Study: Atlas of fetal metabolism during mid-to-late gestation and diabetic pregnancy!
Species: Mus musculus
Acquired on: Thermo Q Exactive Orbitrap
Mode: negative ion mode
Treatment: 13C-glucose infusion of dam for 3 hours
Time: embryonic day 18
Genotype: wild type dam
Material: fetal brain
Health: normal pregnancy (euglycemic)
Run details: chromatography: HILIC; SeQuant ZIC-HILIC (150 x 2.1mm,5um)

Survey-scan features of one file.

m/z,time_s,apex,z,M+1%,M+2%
183.0279,1191,8.1e4,-,-,-
294.9110,1191,4.0e4,-,-,-
206.9365,1191,2.0e4,-,-,-
94.9690,1191,1.5e4,-,-,-
316.8812,1191,1.1e4,-,-,-
234.9442,1195,3.0e4,-,-,-
292.9159,1195,2.2e4,-,-,-
178.9745,1205,2.8e4,-,-,-
95.0036,1205,1.5e4,-,-,-
258.9475,1205,1.4e4,-,-,-
224.9471,1205,1.1e4,-,-,-
142.0860,1208,9.4e3,-,-,-
254.9186,1212,1.7e5,-,-,-
254.9305,1212,2.2e4,-,-,-
184.9519,1212,1.7e4,-,-,-
194.9635,1215,1.9e4,-,-,-
208.9529,1215,1.1e4,-,-,-
492.8601,1215,1.0e4,-,-,-
182.9981,1219,2.0e4,-,-,-
154.9460,1222,2.3e4,-,-,-
184.9864,1226,2.4e4,-,-,-
182.9379,1229,7.8e4,-,-,-
182.8970,1229,7.8e4,-,-,-
184.9347,1229,2.5e4,-,-,-
255.9181,1229,1.8e4,-,-,-
272.9292,1229,1.2e4,-,-,-
166.0298,1229,9.5e3,-,-,-
182.9557,1233,5.5e4,-,-,-
251.9467,1233,3.2e4,-,-,-
290.9273,1233,1.3e4,-,-,-
183.0301,1236,7.1e4,-,-,-
154.9585,1236,6.8e4,-,-,-
96.9587,1240,1.4e4,-,-,-
370.8921,1240,1.4e4,-,-,-
134.9842,1243,6.6e4,-,-,-
348.8606,1243,1.8e4,-,-,-
182.9446,1243,1.8e4,-,-,-
370.8420,1243,9.6e3,-,-,-
198.9486,1247,2.1e4,-,-,-
388.8531,1247,1.8e4,-,-,-
136.9481,1247,1.4e4,-,-,-
182.9905,1250,7.8e4,-,-,-
184.9883,1250,2.6e4,-,-,-
123.9451,1254,3.3e4,-,-,-
143.9143,1254,1.5e4,-,-,-
195.9049,1254,1.3e4,-,-,-
234.9320,1261,2.2e4,-,-,-
182.9797,1261,1.4e4,-,-,-
117.0394,1261,1.1e4,-,-,-
256.9155,1264,1.4e4,-,-,-
394.8589,1264,1.3e4,-,-,-
129.0373,1264,9.3e3,-,-,-
182.8994,1268,5.4e4,-,-,-
272.9162,1268,2.3e4,-,-,-
232.9489,1271,2.6e4,-,-,-
410.8349,1271,1.3e4,-,-,-
414.8829,1271,9.1e3,-,-,-
183.0281,1275,7.8e4,-,-,-
182.9552,1282,5.0e4,-,-,-
150.9368,1282,1.8e4,-,-,-
182.9272,1282,1.3e4,-,-,-
142.9619,1289,2.4e4,-,-,-
173.9690,1289,1.6e4,-,-,-
95.0162,1289,9.5e3,-,-,-
122.0346,1292,1.0e4,-,-,-
183.0305,1296,6.3e4,-,-,-
276.9256,1299,2.0e4,-,-,-
268.9200,1299,1.4e4,-,-,-
152.9259,1303,1.0e4,-,-,-
182.9388,1306,4.0e4,-,-,-
83.9928,1306,1.1e4,-,-,-
154.9710,1313,4.4e4,-,-,-
133.0170,1313,1.7e4,-,-,-
152.9700,1313,1.5e4,-,-,-
182.9357,1316,8.2e4,-,-,-
184.9327,1316,2.7e4,-,-,-
228.9269,1316,1.7e4,-,-,-
94.9691,1316,1.6e4,-,-,-
124.0390,1316,1.0e4,-,-,-
182.9878,1320,6.4e4,-,-,-
212.9620,1320,9.7e3,-,-,-
312.9092,1323,2.4e4,-,-,-
288.0699,1323,1.5e4,-,-,-
232.9364,1323,1.4e4,-,-,-
222.9291,1327,9.6e3,-,-,-
192.9749,1330,2.5e4,-,-,-
182.9910,1333,6.8e4,-,-,-
152.9823,1333,3.8e4,1,16,-
252.9432,1333,3.1e4,-,-,-
243.9800,1337,3.4e4,-,-,-
182.9391,1337,3.1e4,-,-,-
184.9866,1337,2.6e4,-,-,-
166.0758,1337,1.1e4,-,-,-
328.8873,1340,1.9e4,-,-,-
75.9932,1340,1.5e4,-,-,-
240.0218,1340,1.3e4,-,-,-
245.9770,1340,1.2e4,-,-,-
168.9600,1344,5.7e4,-,-,-
212.9495,1344,3.3e4,-,-,-
350.8938,1344,1.5e4,-,-,-
174.9733,1344,1.3e4,-,-,-
133.9838,1344,1.2e4,-,-,-
112.9346,1348,2.0e4,-,-,-
216.9148,1348,1.9e4,-,-,-
134.9597,1351,7.2e4,-,-,-
94.9554,1351,1.2e4,-,-,-
76.9900,1354,1.8e4,-,-,-
74.9924,1358,9.9e4,-,-,-
114.9503,1358,5.8e4,-,-,-
148.9606,1358,5.8e4,1,14,-
132.9830,1358,4.1e4,-,-,-
188.9534,1358,3.6e4,-,-,-
176.9348,1358,3.2e4,-,-,-
256.8903,1358,3.2e4,-,-,-
158.9748,1358,3.2e4,-,-,-
190.9178,1358,2.9e4,-,-,-
172.9756,1358,2.8e4,-,-,-
238.9480,1358,2.1e4,-,-,-
174.9401,1358,1.9e4,-,-,-
121.0394,1358,1.9e4,-,-,-
284.0481,1358,1.3e4,-,-,-
322.8616,1358,1.2e4,-,-,-
97.0394,1358,1.2e4,-,-,-
266.0376,1358,1.1e4,-,-,-
125.0231,1358,9.7e3,-,-,-
164.9383,1358,9.3e3,-,-,-
140.9643,1361,1.9e5,1,11,-
222.9143,1361,1.4e5,-,-,-
180.9571,1361,1.2e5,1,13,-
246.9293,1361,6.6e4,-,-,-
106.0397,1361,5.8e4,-,-,-
109.0393,1361,5.1e4,-,-,-
280.9051,1361,4.2e4,-,-,-
268.0707,1361,4.0e4,-,-,-
214.9329,1361,3.5e4,-,-,-
136.0503,1361,3.0e4,-,-,-
83.0237,1361,2.9e4,-,-,-
305.9938,1361,2.3e4,-,-,-
125.0343,1361,2.2e4,-,-,-
122.0346,1361,2.1e4,-,-,-
134.0347,1361,2.0e4,-,-,-
148.0504,1361,1.9e4,-,-,-
290.0164,1361,1.7e4,-,-,-
168.9476,1361,1.6e4,-,-,-
95.0237,1361,1.5e4,-,-,-
110.0346,1361,1.4e4,-,-,-
166.0605,1361,1.4e4,-,-,-
346.8762,1361,1.3e4,-,-,-
132.0554,1361,1.3e4,-,-,-
140.0452,1361,1.1e4,-,-,-
82.0284,1361,1.1e4,-,-,-
334.0423,1361,1.0e4,-,-,-
124.0503,1361,9.8e3,-,-,-
163.0608,1361,9.8e3,-,-,-
334.8931,1365,1.5e4,-,-,-
371.9650,1365,9.5e3,-,-,-
162.9591,1368,3.1e4,-,-,-
294.9029,1368,2.7e4,-,-,-
377.9821,1368,1.7e4,-,-,-
520.8078,1368,9.7e3,-,-,-
325.1835,1371,1.8e5,1,18,5
314.8855,1371,1.0e5,-,-,-
292.1914,1371,5.8e4,-,-,-
290.0287,1371,4.4e4,-,-,-
414.8443,1371,4.4e4,-,-,-
332.8957,1371,4.3e4,-,-,-
361.2593,1371,1.4e4,-,-,-
498.8275,1371,1.3e4,-,-,-
372.9140,1371,1.3e4,-,-,-
316.8818,1371,1.1e4,-,-,-
257.2388,1371,9.7e3,-,-,-
430.8178,1371,9.3e3,-,-,-
154.9460,1375,1.2e5,-,-,-
235.1206,1375,1.0e5,1,18,-
392.8626,1375,6.5e4,1,18,-
174.9536,1375,6.4e4,-,-,-
195.9048,1375,4.6e4,-,-,-
339.1990,1375,4.5e4,-,-,-
312.0106,1375,4.0e4,-,-,-
221.1538,1375,4.0e4,-,-,-
272.8827,1375,3.9e4,-,-,-
117.9273,1375,3.6e4,-,-,-
272.0183,1375,3.2e4,-,-,-
276.1963,1375,2.7e4,-,-,-
184.9367,1375,2.4e4,-,-,-
277.1838,1375,2.0e4,-,-,-
235.1331,1375,2.0e4,-,-,-
291.1995,1375,1.9e4,-,-,-
253.1440,1375,1.9e4,-,-,-
436.8259,1375,1.4e4,-,-,-
488.8762,1375,1.4e4,-,-,-
234.1492,1375,1.3e4,-,-,-
354.9034,1375,1.3e4,-,-,-
110.9987,1375,1.2e4,-,-,-
182.9417,1375,1.2e4,-,-,-
118.0077,1375,1.0e4,-,-,-
406.9014,1378,1.9e5,1,19,12
232.9239,1378,1.1e5,-,-,-
183.0298,1378,1.0e5,-,-,-
173.9564,1378,9.4e4,1,17,-
297.1524,1378,8.9e4,1,16,-
265.1475,1378,4.1e4,-,-,-
185.0277,1378,3.6e4,-,-,-
490.8728,1378,3.3e4,-,-,-
492.8708,1378,2.4e4,-,-,-
148.9512,1378,2.3e4,-,-,-
207.0111,1378,2.1e4,-,-,-
233.9235,1378,2.0e4,-,-,-
388.8910,1378,1.8e4,-,-,-
207.1382,1378,1.2e4,-,-,-
234.9208,1378,1.2e4,-,-,-
248.1648,1378,1.2e4,-,-,-
525.9720,1378,1.1e4,-,-,-
195.1017,1378,9.9e3,-,-,-
199.0063,1378,9.2e3,-,-,-
235.1808,1381,7.7e4,-,-,-
189.1306,1381,5.3e4,-,-,-
134.9717,1381,4.6e4,-,-,-
208.9337,1381,3.9e4,-,-,-
194.9390,1381,3.2e4,-,-,-
95.0034,1381,3.0e4,-,-,-
485.1328,1381,2.5e4,-,-,-
499.1483,1381,2.1e4,-,-,-
182.9462,1381,2.0e4,-,-,-
278.1867,1381,1.9e4,-,-,-
247.1810,1381,1.7e4,-,-,-
316.0441,1381,1.6e4,-,-,-
236.1649,1381,1.6e4,-,-,-
160.0755,1381,1.5e4,-,-,-
155.9457,1381,1.4e4,-,-,-
292.8908,1381,1.1e4,-,-,-
432.8978,1381,1.1e4,-,-,-
173.0169,1381,1.1e4,-,-,-
329.2875,1381,1.0e4,-,-,-
164.0340,1381,9.9e3,-,-,-
182.8958,1385,9.9e4,-,-,-
235.9528,1385,5.4e4,-,-,-
205.1588,1385,4.0e4,-,-,-
123.9007,1385,2.8e4,-,-,-
158.9105,1385,2.7e4,-,-,-
105.9345,1385,2.5e4,-,-,-
310.9015,1385,2.5e4,-,-,-
484.8785,1385,2.4e4,-,-,-
133.0645,1385,2.1e4,-,-,-
167.1178,1385,2.0e4,-,-,-
226.1803,1385,1.6e4,-,-,-
210.9307,1385,1.5e4,-,-,-
233.1903,1385,1.4e4,-,-,-
510.8747,1385,1.3e4,-,-,-
313.9304,1385,1.3e4,-,-,-
176.8422,1385,1.3e4,-,-,-
219.0877,1385,1.2e4,-,-,-
219.2607,1385,1.0e4,-,-,-
107.9328,1385,9.8e3,-,-,-
172.9916,1385,9.8e3,-,-,-
248.9726,1388,4.8e4,-,-,-
343.0626,1388,4.6e4,-,-,-
160.9102,1388,2.3e4,-,-,-
184.9514,1388,2.3e4,-,-,-
163.1116,1388,2.3e4,-,-,-
167.0812,1388,1.1e4,-,-,-
380.8615,1388,9.9e3,-,-,-
183.0804,1388,9.6e3,-,-,-
182.8986,1391,9.6e4,-,-,-
411.0888,1391,8.2e4,-,-,-
94.9690,1391,2.7e4,-,-,-
175.0236,1391,1.3e4,-,-,-
120.0440,1395,3.2e4,-,-,-
94.9553,1395,2.5e4,-,-,-
127.9468,1395,1.5e4,-,-,-
186.5169,1395,1.3e4,-,-,-
192.0218,1395,1.0e4,-,-,-
376.8901,1395,9.7e3,-,-,-
308.0569,1395,9.3e3,-,-,-
414.8747,1399,1.7e4,-,-,-
140.0105,1399,1.1e4,-,-,-
224.9297,1399,1.0e4,-,-,-
420.8533,1399,9.7e3,-,-,-
126.9036,1399,9.7e3,-,-,-
88.9866,1399,9.2e3,-,-,-
182.9356,1402,1.1e5,-,-,-
358.8797,1402,3.0e4,-,-,-
116.9330,1402,2.2e4,-,-,-
412.0905,1402,1.4e4,-,-,-
133.0129,1402,9.7e3,-,-,-
183.0278,1406,1.2e5,-,-,-
185.0259,1406,3.9e4,-,-,-
335.9014,1406,2.6e4,-,-,-
95.0040,1416,3.2e4,-,-,-
337.8975,1416,2.1e4,-,-,-
306.0759,1416,2.0e4,-,-,-
166.0604,1416,1.3e4,-,-,-
132.0289,1416,1.2e4,-,-,-
200.9108,1416,1.1e4,-,-,-
165.9982,1416,1.0e4,-,-,-
114.9349,1420,5.0e4,-,-,-
184.9370,1424,5.5e4,-,-,-
182.9457,1424,2.1e4,-,-,-
338.8944,1424,1.4e4,-,-,-
135.0285,1424,9.7e3,-,-,-
440.8713,1427,2.6e4,-,-,-
398.0202,1427,1.8e4,-,-,-
374.0429,1427,1.5e4,-,-,-
94.9823,1427,1.3e4,-,-,-
109.9406,1427,1.2e4,-,-,-
241.0714,1427,9.6e3,-,-,-
174.0395,1427,9.5e3,-,-,-
182.8978,1431,1.0e5,-,-,-
182.9913,1431,1.0e5,-,-,-
336.8978,1431,9.1e4,-,-,-
182.9545,1431,8.1e4,-,-,-
79.9556,1431,2.1e4,-,-,-
320.0615,1431,1.2e4,-,-,-
185.0557,1431,9.6e3,-,-,-
124.0060,1434,3.0e4,-,-,-
320.9378,1434,9.3e3,-,-,-
106.0396,1434,9.2e3,-,-,-
94.9697,1438,2.7e4,-,-,-
186.9324,1442,2.2e4,-,-,-
458.8818,1442,1.1e4,-,-,-
182.9424,1442,1.1e4,-,-,-
480.8637,1442,1.0e4,-,-,-
380.9047,1445,3.9e4,-,-,-
182.9350,1449,1.2e5,-,-,-
182.9876,1449,9.9e4,-,-,-
183.0303,1449,8.7e4,-,-,-
185.0285,1449,3.2e4,-,-,-
396.8640,1449,1.1e4,-,-,-
184.9325,1452,3.7e4,-,-,-
396.0248,1452,3.5e4,-,-,-
94.9688,1452,2.9e4,-,-,-
166.0296,1452,2.4e4,-,-,-
136.9471,1452,2.1e4,-,-,-
518.8481,1452,1.3e4,-,-,-
133.0645,1452,9.6e3,-,-,-
483.8817,1456,1.0e4,-,-,-
182.9912,1460,1.0e5,-,-,-
184.9884,1460,3.8e4,-,-,-
167.0526,1460,2.0e4,-,-,-
160.0238,1460,9.2e3,-,-,-
379.9082,1464,2.4e4,-,-,-
166.0776,1464,2.2e4,-,-,-
166.1113,1464,2.1e4,-,-,-
169.0859,1464,1.6e4,-,-,-
182.9373,1467,1.2e5,-,-,-
182.9264,1467,1.5e4,-,-,-
169.1218,1467,1.3e4,-,-,-
136.9979,1467,9.3e3,-,-,-
219.2100,1471,9.6e3,-,-,-
160.0755,1471,9.3e3,-,-,-
165.9959,1474,2.4e4,-,-,-
109.0029,1474,1.8e4,-,-,-
184.9944,1474,1.1e4,-,-,-
436.0375,1474,1.0e4,-,-,-
99.0059,1474,9.4e3,-,-,-
166.0754,1478,2.5e4,-,-,-
182.9551,1482,8.8e4,-,-,-
182.9789,1482,2.7e4,-,-,-
381.9042,1482,1.4e4,-,-,-
182.9959,1485,3.1e4,-,-,-
184.9514,1485,2.8e4,-,-,-
324.9093,1485,1.1e4,-,-,-
241.9643,1493,2.1e4,-,-,-
439.8746,1493,1.3e4,-,-,-
144.1098,1493,1.1e4,-,-,-
166.0458,1500,1.5e4,-,-,-
100.0026,1500,1.1e4,-,-,-
302.9274,1504,3.3e4,-,-,-
167.0525,1507,1.8e4,-,-,-
239.0918,1507,1.1e4,-,-,-
159.1015,1511,9.7e3,-,-,-
182.8960,1515,1.0e5,-,-,-
346.9344,1515,9.7e3,-,-,-
183.0277,1518,1.1e5,-,-,-
540.8302,1518,9.5e3,-,-,-
185.0263,1522,3.8e4,-,-,-
166.0605,1522,1.6e4,-,-,-
471.0082,1525,1.0e4,-,-,-
167.0525,1529,1.8e4,-,-,-
182.9297,1540,3.7e4,-,-,-
182.9905,1543,1.1e5,-,-,-
184.9868,1543,3.9e4,-,-,-
166.0758,1543,2.7e4,-,-,-
109.0030,1543,1.3e4,-,-,-
180.1021,1543,9.2e3,-,-,-
184.8945,1547,3.4e4,-,-,-
135.0285,1551,9.8e3,-,-,-
185.0279,1554,4.1e4,-,-,-
79.9556,1554,2.7e4,-,-,-
166.0457,1554,1.7e4,-,-,-
94.9913,1558,2.9e4,-,-,-
182.8985,1561,1.1e5,-,-,-
184.9895,1561,3.1e4,-,-,-
166.0779,1565,2.2e4,-,-,-
94.9916,1568,3.2e4,-,-,-
166.0288,1568,2.5e4,-,-,-
166.0601,1568,1.5e4,-,-,-
182.8954,1572,8.1e4,-,-,-
166.0307,1572,2.7e4,-,-,-
166.0460,1572,1.8e4,-,-,-
